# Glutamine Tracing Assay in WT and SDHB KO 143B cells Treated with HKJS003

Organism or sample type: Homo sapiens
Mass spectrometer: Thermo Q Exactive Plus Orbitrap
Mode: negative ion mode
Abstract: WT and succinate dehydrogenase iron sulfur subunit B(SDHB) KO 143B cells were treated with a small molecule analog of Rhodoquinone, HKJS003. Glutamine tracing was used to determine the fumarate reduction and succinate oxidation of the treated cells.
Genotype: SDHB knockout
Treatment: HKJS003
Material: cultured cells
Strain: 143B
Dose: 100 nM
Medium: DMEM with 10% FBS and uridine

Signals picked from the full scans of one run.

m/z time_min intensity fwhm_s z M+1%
105.988 0.11 2.3e5 4 - -
121.028 0.18 2.5e5 7 - -
121.028 0.25 2.5e5 7 - -
101.060 0.25 2.1e5 7 - -
115.075 0.33 3.0e5 9 - -
101.060 0.35 2.0e5 6 - -
146.965 0.43 3.1e5 7 - -
121.028 0.43 2.4e5 10 - -
129.091 0.45 3.2e5 16 - -
136.051 0.45 2.3e5 16 - -
138.030 0.45 8.9e4 4 - -
161.082 0.45 6.6e4 10 - -
225.089 0.45 6.4e4 5 - -
164.082 0.45 5.7e4 9 - -
135.067 0.45 5.2e4 16 - -
178.061 0.45 4.8e4 6 - -
127.014 0.45 4.7e4 107 - -
158.071 0.45 4.6e4 7 - -
204.088 0.45 4.6e4 7 - -
174.066 0.45 4.5e4 4 - -
112.050 0.50 2.4e5 15 - -
100.984 0.50 1.8e5 56 - -
117.928 0.52 1.6e5 92 - -
136.050 0.52 1.5e5 6 - -
84.008 0.55 2.6e5 35 - -
115.075 0.57 3.1e5 6 - -
87.039 0.57 4.7e4 81 - -
121.028 0.60 2.7e5 19 - -
129.091 0.62 3.4e5 9 - -
91.029 0.82 3.5e5 15 - -
131.035 0.82 3.2e5 6 - -
90.008 0.82 1.9e5 31 - -
172.062 0.82 1.0e5 7 - -
146.035 0.82 1.0e5 6 - -
160.051 0.82 7.6e4 13 - -
213.089 0.82 7.6e4 6 - -
184.062 0.82 6.8e4 7 - -
210.078 0.82 6.8e4 7 - -
116.024 0.82 6.2e4 13 - -
216.089 0.82 6.1e4 13 - -
183.067 0.82 5.9e4 7 - -
158.046 0.82 5.8e4 6 - -
158.071 0.82 5.7e4 6 - -
204.088 0.82 5.7e4 7 - -
133.059 0.82 5.5e4 7 - -
203.093 0.82 5.2e4 4 - -
156.056 0.82 5.1e4 6 - -
214.073 0.82 4.7e4 6 - -
200.094 0.82 4.6e4 13 - -
135.030 0.82 4.6e4 4 - -
89.013 0.82 4.3e4 12 - -
120.019 0.82 4.3e4 15 - -
129.091 0.94 3.3e5 9 - -
136.050 0.94 1.4e5 7 - -
121.028 0.96 2.5e5 18 - -
173.117 0.99 4.3e4 129 - -
76.969 1.04 3.6e5 7 - -
136.050 1.04 8.6e4 6 - -
89.036 1.06 4.4e4 6 - -
76.003 1.11 1.5e5 6 - -
115.075 1.16 3.6e5 7 - -
136.050 1.21 2.9e5 6 - -
171.067 1.21 2.8e5 22 - -
122.035 1.21 2.3e5 22 - -
147.067 1.21 1.8e5 22 - -
175.062 1.21 1.6e5 13 - -
93.008 1.21 1.4e5 13 - -
108.019 1.21 1.4e5 18 - -
172.062 1.21 1.2e5 7 - -
149.046 1.21 1.2e5 22 - -
213.089 1.21 1.1e5 6 - -
160.051 1.21 9.6e4 6 - -
161.046 1.21 9.4e4 6 - -
134.071 1.21 9.1e4 34 - -
108.055 1.21 9.1e4 13 - -
116.024 1.21 8.4e4 6 - -
138.030 1.21 8.2e4 6 - -
184.062 1.21 7.7e4 19 - -
190.073 1.21 7.3e4 15 - -
158.046 1.21 7.3e4 6 - -
200.093 1.21 7.2e4 15 - -
214.073 1.21 6.7e4 6 - -
135.030 1.21 6.6e4 7 - -
160.062 1.21 6.6e4 6 - -
135.055 1.21 6.5e4 51 - -
135.067 1.21 6.5e4 15 - -
225.089 1.21 6.2e4 6 - -
151.050 1.21 6.2e4 16 - -
150.030 1.21 5.9e4 56 - -
140.046 1.21 5.2e4 20 - -
158.071 1.21 5.1e4 15 - -
120.019 1.21 5.1e4 18 - -
162.078 1.21 5.1e4 9 - -
159.030 1.21 4.9e4 6 - -
174.078 1.21 4.8e4 15 - -
212.094 1.21 4.8e4 15 - -
200.057 1.21 4.8e4 6 - -
147.030 1.21 4.7e4 4 - -
174.066 1.21 4.4e4 7 - -
204.088 1.23 5.4e4 7 - -
89.013 1.23 5.0e4 13 - -
115.075 1.30 3.6e5 7 - -
99.019 1.33 2.5e5 18 - -
136.051 1.33 2.3e5 13 - -
164.046 1.33 8.2e4 16 - -
94.003 1.33 7.6e4 9 - -
110.043 1.33 7.3e4 9 - -
166.061 1.33 6.0e4 20 - -
164.082 1.33 5.5e4 22 - -
115.014 1.33 5.2e4 6 - -
191.057 1.35 4.7e4 32 - -
198.954 1.38 4.5e4 64 - -
121.028 1.40 2.8e5 25 - -
243.899 1.40 9.6e4 70 - -
244.897 1.40 5.3e4 31 - -
85.028 1.45 1.9e5 34 - -
204.913 1.47 4.8e4 108 - -
91.029 1.50 3.7e5 13 - -
135.030 1.50 6.5e4 13 - -
76.003 1.50 6.2e4 7 - -
138.030 1.50 5.1e4 12 - -
143.034 1.50 4.6e4 41 - -
191.093 1.50 4.3e4 10 - -
158.046 1.55 5.7e4 9 - -
76.969 1.57 3.4e5 10 - -
108.044 1.57 4.8e4 113 - -
115.075 1.60 3.1e5 4 - -
136.050 1.60 1.5e5 10 - -
115.075 1.67 3.2e5 6 - -
121.028 1.74 2.9e5 9 - -
209.949 1.74 5.1e4 50 - -
162.078 1.74 4.3e4 13 - -
147.067 1.77 1.9e5 13 - -
172.062 1.77 1.5e5 12 - -
189.078 1.77 1.3e5 26 - -
146.071 1.77 1.2e5 50 - -
202.073 1.77 1.2e5 12 - -
213.089 1.77 1.2e5 9 - -
210.078 1.77 1.1e5 12 - -
146.035 1.77 1.0e5 12 - -
119.024 1.77 1.0e5 13 - -
133.040 1.77 9.9e4 10 - -
116.024 1.77 9.4e4 10 - -
225.089 1.77 9.2e4 6 - -
216.089 1.77 9.1e4 16 - -
183.067 1.77 8.0e4 10 - -
89.013 1.77 8.0e4 7 - -
214.073 1.77 7.9e4 7 - -
161.082 1.77 7.9e4 10 - -
174.066 1.77 7.7e4 6 - -
200.094 1.77 7.6e4 12 - -
119.060 1.77 7.4e4 35 - -
201.077 1.77 6.6e4 16 - -
196.062 1.77 6.4e4 7 - -
239.105 1.77 6.4e4 6 - -
228.089 1.77 6.3e4 4 - -
146.054 1.77 5.9e4 10 - -
135.067 1.77 5.8e4 12 - -
164.082 1.77 5.3e4 13 - -
158.071 1.77 5.2e4 10 - -
188.057 1.77 5.1e4 9 - -
142.040 1.77 5.1e4 12 - -
160.062 1.77 4.5e4 4 - -
191.093 1.77 4.4e4 13 - -
76.969 1.82 3.5e5 77 - -
173.046 1.84 1.1e5 12 - -
212.094 1.84 7.3e4 12 - -
156.056 1.84 6.9e4 9 - -
190.073 1.84 6.6e4 10 - -
203.093 1.84 6.5e4 10 - -
174.078 1.84 6.5e4 10 - -
133.059 1.84 6.2e4 23 - -
120.019 1.84 5.8e4 13 - -
191.057 1.84 5.6e4 13 - -
237.089 1.84 4.9e4 3 - -
132.019 1.84 4.7e4 9 - -
116.034 1.84 4.6e4 13 - -
865.504 1.87 1.8e5 9 1 46
771.520 1.87 1.3e5 9 1 58
793.503 1.87 1.2e5 7 1 53
791.488 1.87 7.3e4 6 - -
817.504 1.87 7.3e4 7 - -
797.535 1.87 6.0e4 6 - -
841.503 1.87 5.0e4 6 - -
140.071 1.87 4.8e4 7 - -
273.128 1.87 2.0e5 9 2 27
747.520 1.89 3.5e5 10 - -
745.505 1.89 1.8e5 9 - -
795.519 1.89 1.1e5 9 1 38
719.488 1.89 7.7e4 9 - -
707.525 1.89 7.1e4 9 - -
465.305 1.89 2.2e5 7 1 34
835.535 1.91 1.3e5 9 1 83
834.529 1.91 1.2e5 7 - -
721.503 1.91 6.3e4 6 - -
838.561 1.91 6.1e4 6 - -
425.258 1.91 6.0e4 9 1 30
259.112 1.91 5.1e4 7 - -
250.145 1.91 4.6e4 15 - -
489.278 1.92 1.1e5 10 1 31
337.206 1.92 1.1e5 9 - -
381.232 1.92 9.1e4 8 - -
353.201 1.94 3.5e5 9 1 16
748.528 1.94 2.7e5 12 1 48
788.548 1.94 2.1e5 9 1 47
861.551 1.94 1.8e5 9 1 54
760.516 1.94 1.7e5 9 1 42
786.532 1.94 1.7e5 9 1 61
198.078 1.94 1.3e5 6 - -
486.342 1.94 1.0e5 7 1 36
108.056 1.94 1.0e5 6 - -
96.055 1.94 9.8e4 6 - -
857.520 1.94 9.6e4 9 - -
307.195 1.94 9.6e4 9 - -
393.769 1.94 8.2e4 8 2 58
833.520 1.94 8.1e4 7 - -
365.343 1.94 7.2e4 8 - -
138.030 1.94 6.4e4 6 - -
859.534 1.94 6.3e4 6 - -
485.279 1.94 6.2e4 10 - -
379.753 1.94 6.2e4 6 2 56
392.761 1.94 6.0e4 7 - -
810.530 1.94 5.9e4 6 - -
393.263 1.94 5.8e4 6 - -
110.043 1.94 5.6e4 16 - -
758.499 1.94 5.6e4 9 - -
715.512 1.94 5.5e4 7 - -
237.089 1.94 5.3e4 6 - -
337.311 1.94 4.7e4 9 - -
395.247 1.94 4.5e4 9 - -
421.227 1.94 2.5e5 9 1 22
388.253 1.94 1.4e5 9 - -
441.253 1.94 1.1e5 8 1 22
279.164 1.94 9.2e4 9 - -
418.279 1.94 8.2e4 9 2 26
351.221 1.94 5.2e4 12 - -
335.296 1.94 5.0e4 7 - -
339.327 1.94 4.5e4 12 - -
367.358 1.94 4.4e4 12 - -
309.280 1.96 2.8e5 7 1 22
722.515 1.96 2.7e5 13 1 43
764.525 1.96 2.7e5 7 1 57
397.227 1.96 2.0e5 9 1 19
766.538 1.96 1.9e5 9 1 46
746.513 1.96 1.7e5 13 - -
740.525 1.96 9.0e4 9 - -
738.510 1.96 8.6e4 7 - -
720.497 1.96 7.0e4 12 - -
321.174 1.96 6.0e4 7 - -
303.200 1.96 4.6e4 6 - -
307.265 1.97 2.6e5 9 1 21
283.111 1.97 2.1e5 6 1 18
303.233 1.97 8.2e4 16 - -
297.280 1.97 7.0e4 9 - -
688.493 1.97 5.3e4 14 - -
327.233 1.97 4.8e4 10 - -
321.211 1.97 4.7e4 10 - -
742.541 1.99 1.8e5 19 1 58
866.556 1.99 1.7e5 12 - -
305.249 1.99 1.4e5 9 1 22
843.561 1.99 1.4e5 13 - -
714.509 1.99 1.2e5 9 - -
275.169 1.99 1.2e5 7 - -
255.088 1.99 1.0e5 9 - -
350.216 1.99 1.0e5 9 - -
293.143 1.99 7.1e4 7 - -
313.079 1.99 5.8e4 10 - -
295.264 1.99 1.6e5 9 1 21
509.289 1.99 1.2e5 10 1 22
277.217 1.99 8.6e4 7 - -
293.249 1.99 6.2e4 10 - -
325.168 1.99 5.2e4 33 - -
555.274 1.99 5.1e4 7 - -
333.280 1.99 5.0e4 9 1 28
868.572 2.01 3.2e5 14 1 54
248.582 2.01 2.8e5 10 2 20
892.573 2.01 1.8e5 13 1 48
854.592 2.01 1.4e5 16 1 60
750.546 2.01 1.3e5 17 - -
776.546 2.01 1.3e5 19 1 54
802.562 2.01 1.3e5 14 - -
832.572 2.01 1.2e5 14 1 41
249.153 2.01 1.2e5 9 - -
856.607 2.01 1.1e5 19 - -
697.482 2.01 9.6e4 15 - -
251.096 2.01 9.3e4 10 - -
255.247 2.01 9.1e4 16 - -
831.596 2.01 9.0e4 19 - -
297.047 2.01 6.5e4 14 - -
313.239 2.01 5.7e4 13 - -
341.188 2.01 5.3e4 4 - -
880.607 2.01 5.3e4 9 - -
299.223 2.01 4.9e4 7 - -
99.044 2.01 4.4e4 7 - -
269.131 2.01 2.0e5 7 1 23
536.506 2.01 8.2e4 12 1 34
497.168 2.01 5.3e4 12 - -
328.232 2.01 4.7e4 10 - -
804.578 2.03 2.8e5 20 - -
842.557 2.03 2.7e5 13 - -
251.202 2.03 2.7e5 9 1 20
828.576 2.03 2.6e5 16 1 45
277.145 2.03 2.4e5 7 1 21
870.587 2.03 1.8e5 17 1 57
134.894 2.03 1.7e5 39 - -
699.498 2.03 1.6e5 16 - -
852.577 2.03 1.4e5 13 - -
343.322 2.03 1.1e5 10 1 26
894.587 2.03 1.1e5 14 1 60
840.541 2.03 1.1e5 10 - -
867.559 2.03 1.1e5 10 - -
252.074 2.03 1.0e5 6 - -
674.486 2.03 1.0e5 20 - -
824.584 2.03 8.7e4 19 - -
826.559 2.03 8.5e4 12 - -
716.525 2.03 8.3e4 19 - -
796.554 2.03 7.9e4 14 - -
265.218 2.03 7.0e4 7 - -
295.228 2.03 7.0e4 10 - -
136.891 2.03 6.5e4 17 - -
180.033 2.03 6.4e4 13 - -
283.147 2.03 4.8e4 7 - -
297.244 2.04 1.9e5 13 - -
341.306 2.04 1.1e5 9 1 22
223.028 2.04 8.4e4 15 - -
643.435 2.04 5.9e4 13 - -
445.273 2.04 5.4e4 18 - -
447.135 2.04 5.2e4 9 - -
669.451 2.04 4.3e4 13 - -
778.561 2.06 2.9e5 19 1 61
645.451 2.06 2.2e5 14 1 34
790.525 2.06 1.8e5 13 1 49
830.593 2.06 1.7e5 22 - -
766.526 2.06 1.5e5 13 - -
764.509 2.06 1.4e5 10 - -
211.170 2.06 1.3e5 9 - -
806.556 2.06 1.2e5 16 - -
816.542 2.06 1.2e5 13 1 42
672.471 2.06 1.1e5 16 - -
490.305 2.06 8.9e4 19 - -
299.259 2.06 7.5e4 10 - -
249.078 2.06 7.4e4 12 - -
872.601 2.06 7.2e4 10 - -
725.514 2.06 6.0e4 12 - -
803.566 2.06 5.7e4 14 - -
695.466 2.06 4.6e4 14 - -
236.096 2.06 3.2e5 10 1 11
673.482 2.06 2.4e5 19 - -
241.072 2.06 2.1e5 9 2 30
239.060 2.06 1.3e5 13 - -
233.155 2.06 1.1e5 12 - -
631.471 2.06 5.8e4 20 - -
698.486 2.06 5.6e4 16 - -
617.420 2.06 4.3e4 10 - -
352.076 2.08 2.5e5 9 1 19
271.228 2.08 1.8e5 12 1 18
315.291 2.08 1.6e5 9 1 27
805.581 2.08 1.4e5 20 - -
798.563 2.08 7.7e4 13 - -
700.501 2.08 7.1e4 23 - -
258.153 2.08 6.1e4 6 - -
119.060 2.08 5.6e4 9 - -
738.493 2.08 5.5e4 7 - -
752.547 2.08 5.4e4 20 - -
207.139 2.08 5.3e4 13 - -
131.070 2.08 4.7e4 13 - -
263.142 2.08 4.6e4 7 - -
671.467 2.09 2.6e5 15 - -
244.138 2.09 9.6e4 7 - -
378.167 2.09 6.4e4 9 - -
234.064 2.09 6.2e4 9 - -
657.487 2.09 5.8e4 20 1 50
487.286 2.09 5.1e4 20 - -
401.088 2.09 4.7e4 9 - -
131.035 2.11 3.3e5 10 - -
157.051 2.11 2.8e5 10 - -
269.140 2.11 2.6e5 8 1 14
136.051 2.11 2.4e5 10 - -
197.154 2.11 2.1e5 9 - -
162.066 2.11 1.5e5 10 - -
93.008 2.11 1.2e5 10 - -
149.046 2.11 1.1e5 10 - -
198.078 2.11 1.1e5 10 - -
173.082 2.11 1.0e5 10 - -
187.062 2.11 1.0e5 12 - -
213.089 2.11 1.0e5 10 - -
133.040 2.11 8.4e4 9 - -
94.003 2.11 7.2e4 6 - -
164.046 2.11 6.5e4 9 - -
200.094 2.11 6.5e4 10 - -
165.077 2.11 6.5e4 7 - -
184.062 2.11 6.5e4 9 - -
210.078 2.11 6.5e4 9 - -
204.088 2.11 5.9e4 7 - -
212.094 2.11 5.9e4 9 - -
767.527 2.11 5.7e4 12 - -
315.254 2.11 5.5e4 9 - -
807.560 2.11 5.4e4 16 - -
183.067 2.11 5.2e4 7 - -
108.044 2.11 5.0e4 9 - -
